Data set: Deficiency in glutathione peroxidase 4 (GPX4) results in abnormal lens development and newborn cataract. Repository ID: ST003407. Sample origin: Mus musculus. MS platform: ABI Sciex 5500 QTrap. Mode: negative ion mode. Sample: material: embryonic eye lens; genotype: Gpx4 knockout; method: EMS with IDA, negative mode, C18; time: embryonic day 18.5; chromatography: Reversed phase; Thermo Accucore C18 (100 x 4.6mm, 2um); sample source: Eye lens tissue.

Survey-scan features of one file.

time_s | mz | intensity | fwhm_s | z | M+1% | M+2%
730 | 255.4 | 6.1e7 | 3 | - | - | -
730 | 801.6 | 3.0e7 | 4 | 1 | 80 | -
730 | 217.2 | 1.8e7 | 4 | - | - | -
732 | 750.7 | 4.0e7 | 3 | - | - | -
732 | 536.6 | 1.4e7 | 6 | - | - | -
732 | 800.6 | 2.9e7 | 4 | - | - | -
732 | 850.6 | 1.4e7 | 4 | - | - | -
732 | 768.6 | 4.0e6 | 3 | - | - | -
735 | 297.3 | 3.9e7 | 4 | - | - | -
735 | 205.2 | 7.5e6 | 3 | - | - | -
737 | 766.5 | 2.1e7 | 6 | - | - | -
737 | 744.6 | 7.0e6 | 9 | - | - | -
738 | 742.6 | 4.4e7 | 6 | - | - | -
741 | 717.5 | 1.8e7 | 4 | - | - | -
741 | 283.2 | 1.0e7 | 7 | - | - | -
741 | 239.3 | 7.0e6 | 7 | - | - | -
742 | 743.6 | 3.4e7 | 9 | - | - | -
744 | 717.6 | 2.1e7 | 2 | - | - | -
746 | 527.4 | 2.8e7 | 3 | - | - | -
747 | 716.6 | 3.6e7 | 3 | 1 | 46 | -
747 | 750.6 | 1.4e7 | 9 | - | - | -
748 | 727.6 | 3.6e7 | 4 | - | - | -
748 | 766.6 | 2.7e7 | 9 | - | - | -
748 | 701.6 | 9.0e6 | 5 | - | - | -
752 | 700.5 | 1.5e7 | 9 | - | - | -
756 | 726.6 | 3.1e7 | 7 | - | - | -
762 | 239.2 | 1.8e7 | 4 | - | - | -
765 | 727.5 | 1.4e7 | 3 | - | - | -
766 | 700.5 | 1.6e7 | 5 | - | - | -
769 | 745.5 | 2.3e7 | 3 | - | - | -
770 | 770.6 | 1.4e7 | 7 | - | - | -
773 | 745.5 | 2.8e7 | 3 | - | - | -
773 | 239.2 | 8.0e6 | 5 | - | - | -
777 | 746.5 | 1.3e7 | 11 | - | - | -
780 | 770.6 | 2.1e7 | 3 | - | - | -
784 | 700.6 | 8.0e6 | 6 | - | - | -
784 | 726.6 | 1.5e7 | 7 | - | - | -
786 | 718.6 | 4.6e7 | 12 | 1 | 45 | -
787 | 770.6 | 1.5e7 | 5 | - | - | -
790 | 744.6 | 7.0e7 | 20 | 1 | 40 | -
